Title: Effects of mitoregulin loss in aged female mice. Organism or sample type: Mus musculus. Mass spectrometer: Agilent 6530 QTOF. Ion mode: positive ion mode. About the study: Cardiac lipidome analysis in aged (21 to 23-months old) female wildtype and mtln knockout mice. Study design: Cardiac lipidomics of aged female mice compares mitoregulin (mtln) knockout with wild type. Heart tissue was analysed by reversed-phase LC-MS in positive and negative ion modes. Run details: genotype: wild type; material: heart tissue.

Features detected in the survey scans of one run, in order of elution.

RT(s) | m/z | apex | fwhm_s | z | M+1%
350 | 469.330 | 2.9e3 | 22 | 1 | 44
350 | 656.511 | 2.4e3 | 7 | - | -
351 | 893.476 | 2.4e3 | 9 | - | -
351 | 378.372 | 2.3e3 | 5 | - | -
352 | 540.400 | 2.3e3 | 18 | - | -
352 | 675.544 | 8.1e3 | 6 | 1 | 42
352 | 131.162 | 4.4e3 | 62 | - | -
352 | 450.429 | 1.9e3 | 4 | - | -
352 | 472.415 | 1.7e3 | 4 | - | -
353 | 916.548 | 2.3e3 | 12 | 1 | 55
353 | 796.558 | 1.8e3 | 7 | 1 | 60
353 | 526.382 | 1.7e3 | 4 | - | -
354 | 422.400 | 2.3e4 | 6 | 1 | 30
354 | 786.509 | 1.7e4 | 6 | 1 | 49
354 | 900.552 | 1.4e4 | 6 | 1 | 55
354 | 752.551 | 9.3e3 | 4 | 1 | 53
354 | 894.598 | 5.3e3 | 6 | 1 | 64
354 | 724.516 | 5.3e3 | 5 | 1 | 54
354 | 816.550 | 3.3e3 | 8 | - | -
354 | 701.438 | 3.1e3 | 6 | 1 | 46
354 | 679.459 | 2.0e3 | 6 | - | -
354 | 634.451 | 1.6e3 | 3 | - | -
355 | 826.540 | 5.0e3 | 6 | - | -
356 | 850.581 | 7.0e3 | 9 | 1 | 57
356 | 623.468 | 2.9e3 | 7 | 2 | 66
356 | 672.444 | 1.7e3 | 17 | - | -
357 | 623.464 | 3.0e3 | 7 | 2 | 63
357 | 869.615 | 2.0e3 | 5 | - | -
357 | 791.547 | 1.9e3 | 11 | - | -
357 | 800.520 | 1.1e4 | 6 | 1 | 49
358 | 449.396 | 1.3e4 | 6 | 1 | 33
358 | 762.541 | 2.4e3 | 9 | 1 | 55
359 | 679.708 | 5.5e3 | 4 | 1 | 47
359 | 447.349 | 3.2e3 | 26 | - | -
359 | 990.665 | 2.9e3 | 4 | 1 | 67
359 | 526.367 | 1.7e3 | 17 | 2 | 61
360 | 705.724 | 1.4e4 | 4 | 1 | 47
360 | 429.374 | 3.5e3 | 6 | 1 | 38
360 | 413.268 | 2.3e3 | 17 | - | -
360 | 388.355 | 2.1e3 | 3 | - | -
360 | 678.504 | 1.7e3 | 7 | - | -
360 | 731.740 | 9.4e3 | 4 | 1 | 55
361 | 283.176 | 4.1e3 | 233 | - | -
362 | 356.351 | 2.0e3 | 53 | - | -
362 | 802.536 | 7.0e3 | 10 | 1 | 49
362 | 723.550 | 4.2e3 | 10 | 1 | 52
362 | 679.451 | 2.4e3 | 4 | - | -
362 | 590.434 | 2.2e3 | 11 | - | -
362 | 486.430 | 1.9e3 | 6 | - | -
362 | 783.564 | 1.8e3 | 11 | - | -
364 | 836.530 | 6.8e3 | 5 | 1 | 63
364 | 1372.000 | 3.2e3 | 4 | 1 | 83
364 | 464.445 | 2.8e3 | 6 | 1 | 50
365 | 814.572 | 9.5e3 | 9 | 1 | 56
365 | 894.528 | 4.6e3 | 9 | 1 | 53
365 | 773.535 | 2.3e3 | 5 | 1 | 75
365 | 795.519 | 1.8e3 | 6 | - | -
365 | 860.572 | 1.7e3 | 9 | 1 | 63
365 | 944.540 | 1.6e3 | 6 | 1 | 72
365 | 842.513 | 6.3e3 | 8 | 1 | 55
365 | 892.533 | 2.7e3 | 6 | 1 | 56
365 | 870.598 | 2.6e3 | 4 | 1 | 65
365 | 851.559 | 2.3e3 | 4 | - | -
365 | 852.047 | 2.0e3 | 5 | - | -
366 | 816.556 | 1.3e4 | 6 | 1 | 50
366 | 911.513 | 3.0e3 | 10 | - | -
366 | 827.040 | 2.6e3 | 6 | 1 | 23
367 | 1289.944 | 3.9e3 | 6 | 1 | 80
367 | 704.525 | 3.7e3 | 10 | - | -
367 | 808.559 | 3.5e3 | 8 | 1 | 58
367 | 976.432 | 3.3e3 | 9 | 1 | 51
367 | 589.925 | 1.8e3 | 7 | - | -
367 | 430.655 | 6.5e3 | 6 | 3 | 89
367 | 809.548 | 2.4e3 | 11 | - | -
367 | 786.532 | 1.7e3 | 8 | 1 | 58
368 | 645.477 | 1.8e4 | 6 | 2 | 80
368 | 886.571 | 5.5e3 | 6 | 1 | 56
368 | 862.577 | 1.8e3 | 9 | 1 | 69
369 | 736.493 | 4.7e3 | 7 | 1 | 55
369 | 795.640 | 2.4e3 | 5 | - | -
369 | 358.367 | 1.7e3 | 40 | - | -
370 | 776.529 | 2.8e3 | 3 | 1 | 59
370 | 754.539 | 2.1e4 | 7 | 1 | 47
370 | 495.890 | 3.7e3 | 5 | 2 | 69
371 | 937.527 | 5.2e3 | 4 | - | -
371 | 850.593 | 5.0e3 | 9 | 1 | 60
371 | 1002.446 | 4.1e3 | 4 | 1 | 52
371 | 872.579 | 3.8e3 | 6 | 1 | 68
371 | 840.046 | 2.9e3 | 3 | 2 | 81
371 | 798.562 | 2.3e3 | 11 | 1 | 55
372 | 853.054 | 1.4e4 | 10 | - | -
372 | 869.530 | 9.9e3 | 11 | - | -
372 | 920.538 | 8.8e3 | 13 | 1 | 57
372 | 738.526 | 2.5e3 | 14 | 1 | 49
372 | 820.570 | 2.0e3 | 9 | - | -
372 | 844.564 | 3.8e3 | 11 | 2 | 83
372 | 1259.344 | 3.4e3 | 9 | 2 | 151
372 | 846.597 | 3.2e3 | 6 | 1 | 50
372 | 1301.817 | 2.6e3 | 9 | 2 | 88
373 | 1682.111 | 1.9e4 | 7 | 1 | 144
373 | 1267.333 | 9.0e3 | 7 | 2 | 153
373 | 836.577 | 7.1e3 | 12 | 1 | 50
373 | 1682.613 | 6.7e3 | 6 | 1 | 88
373 | 575.908 | 5.4e3 | 6 | 2 | 57
373 | 542.478 | 2.9e3 | 6 | - | -
373 | 1676.125 | 1.6e3 | 4 | - | -
374 | 770.514 | 9.5e3 | 5 | 1 | 50
374 | 841.563 | 9.0e3 | 8 | 2 | 97
374 | 1256.341 | 6.8e3 | 6 | 2 | 154
374 | 1671.113 | 5.3e3 | 4 | 2 | 194
374 | 427.378 | 3.8e3 | 7 | 1 | 29
374 | 1248.354 | 2.9e3 | 7 | 2 | 134
374 | 1663.624 | 2.7e3 | 6 | 1 | 61
374 | 810.574 | 2.3e3 | 7 | - | -
374 | 1675.625 | 2.3e3 | 6 | - | -
374 | 1150.804 | 2.0e3 | 6 | 1 | 79
375 | 1687.590 | 2.7e3 | 6 | 2 | 116
375 | 917.672 | 2.0e3 | 6 | 1 | 68
375 | 1600.072 | 1.8e3 | 5 | 1 | 80
375 | 1592.067 | 1.2e4 | 4 | 1 | 105
375 | 902.575 | 9.2e3 | 6 | 1 | 57
375 | 1610.110 | 4.5e3 | 5 | 1 | 112
375 | 1642.084 | 3.2e3 | 5 | 1 | 99
375 | 931.686 | 3.2e3 | 8 | 1 | 61
375 | 1675.117 | 3.0e3 | 7 | - | -
375 | 885.546 | 2.0e3 | 6 | - | -
376 | 1634.110 | 7.0e3 | 8 | 1 | 96
376 | 1614.055 | 2.7e3 | 6 | 1 | 97
376 | 1560.095 | 2.5e3 | 5 | 1 | 92
376 | 738.643 | 2.1e3 | 7 | - | -
377 | 784.500 | 4.4e3 | 7 | 1 | 43
377 | 868.526 | 1.8e4 | 11 | - | -
377 | 1511.033 | 2.1e3 | 4 | - | -
378 | 698.499 | 1.1e4 | 6 | 1 | 47
378 | 769.572 | 2.3e3 | 4 | - | -
378 | 950.529 | 2.2e3 | 11 | - | -
379 | 826.539 | 8.7e3 | 6 | 1 | 62
379 | 1671.017 | 5.3e3 | 4 | - | -
379 | 937.527 | 5.0e3 | 7 | 1 | 58
379 | 711.541 | 4.2e3 | 6 | 1 | 45
379 | 839.551 | 3.4e3 | 7 | - | -
379 | 721.585 | 3.1e3 | 6 | 1 | 53
379 | 910.510 | 2.6e3 | 8 | 1 | 70
379 | 464.445 | 2.4e3 | 6 | - | -
380 | 838.550 | 3.9e3 | 5 | - | -
380 | 1002.447 | 3.8e3 | 7 | 1 | 57
380 | 1622.102 | 3.2e3 | 6 | 1 | 104
380 | 752.526 | 3.0e3 | 8 | 1 | 50
380 | 870.514 | 1.1e4 | 4 | 1 | 53
380 | 914.543 | 8.6e3 | 6 | 1 | 68
380 | 940.575 | 8.5e3 | 5 | 1 | 67
380 | 707.382 | 5.5e3 | 7 | 1 | 62
380 | 886.518 | 4.1e3 | 6 | 1 | 83
380 | 834.050 | 3.9e3 | 4 | - | -
380 | 954.592 | 3.6e3 | 5 | 1 | 64
381 | 863.457 | 3.5e3 | 4 | 1 | 69
381 | 356.351 | 1.7e3 | 23 | - | -
382 | 645.477 | 1.9e4 | 6 | 2 | 87
382 | 1106.781 | 9.6e3 | 6 | 1 | 66
382 | 430.655 | 6.5e3 | 6 | 3 | 79
382 | 1289.941 | 3.7e3 | 6 | 1 | 88
382 | 899.516 | 2.6e3 | 4 | 1 | 73
382 | 369.600 | 2.2e3 | 4 | 3 | 43
382 | 964.435 | 1.9e3 | 4 | 1 | 48
382 | 289.293 | 1.7e3 | 26 | - | -
382 | 787.546 | 2.1e3 | 6 | - | -
382 | 124.087 | 1.9e3 | 86 | - | -
382 | 900.513 | 1.7e3 | 4 | 1 | 69
382 | 225.132 | 1.7e3 | 25 | - | -
383 | 778.538 | 1.7e4 | 14 | 1 | 48
383 | 848.579 | 3.4e3 | 7 | 1 | 57
383 | 539.916 | 2.7e3 | 6 | - | -
383 | 540.405 | 2.5e3 | 9 | - | -
383 | 417.330 | 2.3e3 | 6 | 1 | 30
383 | 777.558 | 1.6e3 | 16 | - | -
384 | 906.601 | 4.0e3 | 6 | 1 | 62
384 | 883.600 | 3.9e3 | 5 | - | -
384 | 692.525 | 2.4e3 | 7 | 1 | 42
384 | 880.584 | 1.4e4 | 6 | 1 | 56
384 | 1034.798 | 1.1e4 | 6 | 1 | 70
384 | 345.605 | 2.5e3 | 5 | 3 | 69
384 | 1640.073 | 2.4e3 | 8 | 1 | 87
384 | 502.319 | 2.2e3 | 26 | - | -
385 | 878.570 | 8.6e3 | 12 | 1 | 53
385 | 850.251 | 3.0e3 | 6 | 1 | 81
385 | 785.581 | 2.0e3 | 4 | - | -
386 | 1568.067 | 5.9e3 | 5 | 1 | 94
386 | 875.626 | 5.1e3 | 6 | 1 | 60
386 | 889.642 | 4.3e3 | 6 | 1 | 58
386 | 1544.067 | 3.3e3 | 6 | 1 | 99
386 | 715.574 | 3.2e3 | 6 | - | -
386 | 1636.120 | 2.8e3 | 6 | 1 | 100
386 | 798.559 | 2.5e3 | 11 | 1 | 50
386 | 1590.058 | 2.3e3 | 6 | 1 | 104
386 | 769.557 | 1.9e3 | 4 | - | -
387 | 1594.083 | 1.9e4 | 5 | 1 | 102
387 | 1598.042 | 9.3e3 | 6 | 1 | 98
387 | 1612.120 | 6.8e3 | 5 | 1 | 89
387 | 1616.065 | 5.8e3 | 6 | 1 | 111
387 | 1586.106 | 3.9e3 | 6 | 1 | 87
387 | 1644.089 | 2.9e3 | 6 | 1 | 87
387 | 1663.135 | 1.9e3 | 4 | 1 | 53
387 | 719.569 | 2.1e4 | 6 | 1 | 46
387 | 837.619 | 1.7e4 | 6 | 1 | 55
387 | 419.315 | 6.9e3 | 6 | 2 | 52
387 | 1606.073 | 2.4e3 | 7 | 1 | 104
387 | 1562.106 | 1.9e3 | 11 | 1 | 106
387 | 1642.062 | 1.7e3 | 9 | 1 | 84
388 | 368.389 | 2.0e4 | 5 | 1 | 26
388 | 802.538 | 1.5e4 | 11 | 1 | 55
388 | 738.515 | 9.3e3 | 5 | 1 | 47
388 | 469.508 | 5.0e3 | 5 | 1 | 34
388 | 1621.079 | 3.3e3 | 5 | 1 | 75
388 | 1624.104 | 2.2e3 | 6 | 1 | 87
389 | 455.493 | 6.9e3 | 6 | 1 | 31
389 | 813.555 | 3.8e3 | 11 | - | -
389 | 734.572 | 1.9e3 | 6 | 1 | 57
389 | 870.535 | 3.0e3 | 11 | - | -
389 | 740.534 | 1.7e3 | 4 | - | -
390 | 854.566 | 1.9e4 | 6 | 1 | 49
390 | 824.578 | 2.9e3 | 12 | 1 | 52
390 | 866.577 | 2.2e3 | 10 | - | -
390 | 385.346 | 2.1e3 | 5 | - | -
390 | 913.527 | 1.9e3 | 14 | - | -
390 | 847.577 | 1.7e3 | 9 | - | -
391 | 840.554 | 1.7e4 | 7 | 1 | 62
391 | 747.518 | 6.9e3 | 11 | 1 | 49
391 | 575.503 | 4.4e3 | 6 | 1 | 46
391 | 721.503 | 3.0e3 | 6 | 1 | 33
391 | 681.365 | 2.6e3 | 8 | 1 | 58
391 | 754.456 | 2.2e3 | 8 | 1 | 52
391 | 634.430 | 1.7e3 | 26 | - | -
392 | 698.391 | 2.0e4 | 8 | 1 | 51
392 | 718.538 | 3.3e3 | 9 | - | -
393 | 760.571 | 3.2e3 | 6 | 1 | 49
393 | 817.054 | 2.0e3 | 11 | - | -
393 | 1571.093 | 1.8e3 | 6 | - | -
394 | 836.557 | 1.2e4 | 9 | - | -
394 | 750.509 | 7.2e3 | 6 | 1 | 43
394 | 448.335 | 4.7e3 | 6 | 2 | 65
394 | 1564.125 | 4.4e3 | 5 | 1 | 97
394 | 895.661 | 8.9e3 | 6 | 1 | 52
394 | 872.544 | 6.5e3 | 8 | 1 | 61
394 | 850.594 | 5.1e3 | 7 | 1 | 54
394 | 889.529 | 4.7e3 | 9 | - | -
395 | 805.054 | 5.4e3 | 6 | 1 | 26
395 | 954.447 | 3.5e3 | 9 | 1 | 56
395 | 890.545 | 3.0e3 | 9 | - | -
395 | 862.515 | 2.5e3 | 6 | 1 | 60
395 | 874.571 | 1.7e3 | 9 | 1 | 59
396 | 1463.026 | 3.6e3 | 4 | 1 | 96
397 | 726.532 | 4.5e3 | 4 | 1 | 48
397 | 714.516 | 2.3e3 | 4 | - | -
397 | 754.561 | 7.5e3 | 6 | 1 | 56
397 | 982.661 | 2.1e3 | 6 | 1 | 63
397 | 682.470 | 1.7e3 | 6 | - | -
397 | 330.336 | 1.7e3 | 24 | - | -
398 | 740.559 | 1.0e4 | 8 | - | -
398 | 186.058 | 7.9e3 | 15 | 1 | 11
398 | 746.518 | 6.3e3 | 4 | - | -
398 | 762.534 | 2.2e3 | 5 | - | -
398 | 100.112 | 1.6e3 | 25 | - | -
399 | 838.569 | 6.7e3 | 8 | 1 | 51
399 | 738.509 | 6.6e3 | 6 | 1 | 51
399 | 525.049 | 5.7e3 | 5 | 3 | 97
399 | 636.497 | 2.5e3 | 6 | 1 | 41
399 | 978.448 | 2.2e3 | 5 | - | -
399 | 904.578 | 1.8e3 | 8 | - | -
400 | 882.601 | 1.3e4 | 6 | 1 | 59
400 | 787.067 | 5.4e3 | 6 | 2 | 131
400 | 798.540 | 5.1e3 | 4 | 1 | 49
400 | 866.592 | 2.6e3 | 4 | 1 | 50
400 | 494.567 | 2.0e3 | 5 | 1 | 34
401 | 766.563 | 1.3e4 | 6 | - | -
401 | 1034.799 | 1.1e4 | 4 | 1 | 63
401 | 709.585 | 2.9e3 | 3 | - | -
401 | 345.608 | 2.0e3 | 4 | - | -
402 | 858.601 | 1.1e4 | 5 | 1 | 56
402 | 746.543 | 7.4e3 | 3 | - | -
402 | 426.326 | 6.8e3 | 6 | 2 | 48
402 | 896.541 | 4.3e3 | 4 | 1 | 54
402 | 747.529 | 2.6e3 | 3 | - | -
402 | 752.543 | 1.8e3 | 11 | - | -
402 | 1610.107 | 1.7e3 | 3 | - | -
402 | 851.636 | 1.8e4 | 5 | 1 | 53
402 | 742.561 | 8.2e3 | 5 | 1 | 43
402 | 1588.127 | 7.3e3 | 4 | 1 | 95
402 | 570.548 | 6.6e3 | 4 | 1 | 46
402 | 1582.099 | 5.1e3 | 3 | - | -
402 | 1584.115 | 4.6e3 | 3 | - | -
402 | 1570.094 | 4.0e3 | 4 | 1 | 101
402 | 1551.121 | 3.5e3 | 3 | - | -
402 | 1620.119 | 3.3e3 | 4 | 1 | 90
402 | 1598.116 | 3.2e3 | 3 | - | -
402 | 716.557 | 2.9e3 | 4 | - | -
402 | 1562.111 | 2.5e3 | 3 | - | -
402 | 1594.097 | 2.3e3 | 4 | 1 | 94
403 | 1634.114 | 1.6e4 | 4 | - | -
403 | 1624.129 | 1.2e4 | 11 | 1 | 49
403 | 818.064 | 7.8e3 | 13 | - | -
403 | 1548.119 | 6.1e3 | 6 | 1 | 94
403 | 1623.128 | 6.1e3 | 11 | - | -
403 | 1596.110 | 6.0e3 | 4 | - | -
403 | 907.689 | 4.6e3 | 14 | - | -
403 | 1220.344 | 4.4e3 | 11 | 2 | 155
403 | 1600.124 | 3.5e3 | 3 | - | -
405 | 810.033 | 1.5e4 | 6 | - | -
406 | 127.515 | 1.2e4 | 5 | - | -
406 | 127.622 | 1.1e4 | 4 | - | -
406 | 127.408 | 9.0e3 | 5 | - | -
406 | 127.727 | 8.6e3 | 5 | - | -
406 | 127.835 | 5.9e3 | 4 | - | -
406 | 127.302 | 5.0e3 | 4 | - | -
406 | 223.842 | 4.3e3 | 4 | - | -
406 | 127.940 | 3.9e3 | 4 | - | -
407 | 928.592 | 1.4e4 | 8 | 1 | 55
408 | 740.526 | 1.3e4 | 6 | 1 | 45
409 | 1512.109 | 1.3e4 | 6 | 1 | 85
409 | 1623.627 | 1.0e4 | 10 | 1 | 81
409 | 817.576 | 8.2e3 | 11 | - | -
409 | 1221.845 | 2.9e3 | 4 | - | -
410 | 1635.117 | 1.7e4 | 7 | 1 | 75
410 | 582.474 | 1.0e4 | 6 | 1 | 37
410 | 1544.206 | 6.5e3 | 5 | 1 | 109
410 | 802.569 | 5.5e3 | 13 | 1 | 59
410 | 1212.841 | 3.3e3 | 5 | - | -
410 | 908.688 | 2.4e3 | 4 | - | -
410 | 893.672 | 2.2e3 | 8 | - | -
411 | 778.572 | 1.7e4 | 11 | 1 | 49
411 | 1636.630 | 6.7e3 | 5 | 2 | 163
411 | 1634.615 | 4.7e3 | 4 | 1 | 85
411 | 1210.814 | 4.3e3 | 6 | 1 | 93
411 | 936.620 | 4.1e3 | 5 | 1 | 68
411 | 1626.130 | 3.3e3 | 9 | 1 | 111
411 | 1584.127 | 2.1e3 | 6 | 1 | 113
411 | 1604.105 | 5.7e3 | 6 | 1 | 111
411 | 742.572 | 5.6e3 | 18 | 1 | 47
411 | 1647.620 | 5.4e3 | 4 | 2 | 112
411 | 1231.334 | 5.2e3 | 5 | 2 | 169
411 | 1535.148 | 4.5e3 | 6 | 1 | 93
411 | 1223.342 | 2.4e3 | 4 | 2 | 147
411 | 1577.122 | 2.3e3 | 7 | - | -
411 | 1610.115 | 2.1e3 | 6 | - | -
412 | 1660.123 | 7.9e3 | 6 | 1 | 125
412 | 737.641 | 6.5e3 | 8 | - | -
412 | 1244.340 | 6.0e3 | 5 | 2 | 156
412 | 1660.626 | 3.1e3 | 4 | 2 | 316
412 | 1236.347 | 2.9e3 | 4 | 2 | 154
412 | 1602.118 | 2.5e3 | 4 | - | -
412 | 1225.351 | 1.9e3 | 4 | - | -
412 | 823.086 | 1.9e3 | 5 | - | -
412 | 864.614 | 1.7e3 | 5 | - | -
413 | 844.529 | 1.5e4 | 6 | 1 | 51
413 | 812.577 | 8.3e3 | 5 | 1 | 47
413 | 746.513 | 8.2e3 | 14 | 1 | 57
413 | 1668.142 | 7.1e3 | 5 | - | -
413 | 841.562 | 6.5e3 | 5 | 2 | 67
413 | 760.620 | 4.1e3 | 5 | 1 | 45
413 | 842.573 | 4.0e3 | 3 | 1 | 63
413 | 1257.344 | 3.2e3 | 4 | 2 | 163
413 | 1561.146 | 1.9e3 | 4 | 1 | 92
413 | 242.283 | 1.7e3 | 6 | - | -
413 | 1249.351 | 1.7e3 | 4 | 2 | 133
413 | 728.523 | 1.6e3 | 4 | - | -
413 | 1675.107 | 1.6e3 | 4 | 1 | 94
414 | 1643.121 | 1.0e4 | 4 | 1 | 60
414 | 118.086 | 8.8e3 | 7 | - | -
414 | 870.541 | 8.0e3 | 5 | 1 | 55
414 | 695.486 | 6.4e3 | 5 | 2 | 77
414 | 831.069 | 3.8e3 | 6 | - | -
414 | 896.541 | 2.4e3 | 4 | 1 | 65
414 | 725.555 | 2.4e3 | 5 | - | -
414 | 1686.127 | 2.0e3 | 4 | 1 | 108
414 | 1666.604 | 2.0e3 | 4 | - | -
414 | 824.602 | 1.8e3 | 6 | - | -
414 | 415.212 | 1.8e3 | 6 | - | -
414 | 130.159 | 2.2e4 | 7 | 1 | 11
414 | 751.581 | 1.7e4 | 7 | - | -
414 | 1538.114 | 1.5e4 | 5 | 1 | 93
414 | 195.122 | 7.9e3 | 8 | - | -
414 | 698.391 | 6.8e3 | 5 | 1 | 56
414 | 134.117 | 5.5e3 | 7 | - | -
414 | 224.128 | 5.1e3 | 7 | - | -
414 | 787.067 | 4.9e3 | 4 | 1 | 56
414 | 288.289 | 4.7e3 | 8 | - | -
414 | 525.048 | 3.7e3 | 4 | 3 | 100
414 | 376.297 | 3.6e3 | 6 | 2 | 48
414 | 1672.090 | 3.3e3 | 4 | 1 | 94
414 | 194.117 | 2.6e3 | 6 | - | -
414 | 186.058 | 2.5e3 | 6 | - | -
414 | 151.096 | 2.4e3 | 6 | - | -
414 | 316.321 | 2.3e3 | 6 | - | -
414 | 850.600 | 1.8e3 | 5 | - | -
415 | 794.570 | 1.6e4 | 8 | - | -
415 | 752.574 | 1.3e4 | 6 | 1 | 37
415 | 754.544 | 9.7e3 | 4 | - | -
415 | 609.327 | 7.4e3 | 4 | 1 | 54
415 | 239.149 | 7.1e3 | 8 | - | -
415 | 819.599 | 3.8e3 | 5 | - | -
415 | 222.112 | 2.4e3 | 6 | - | -
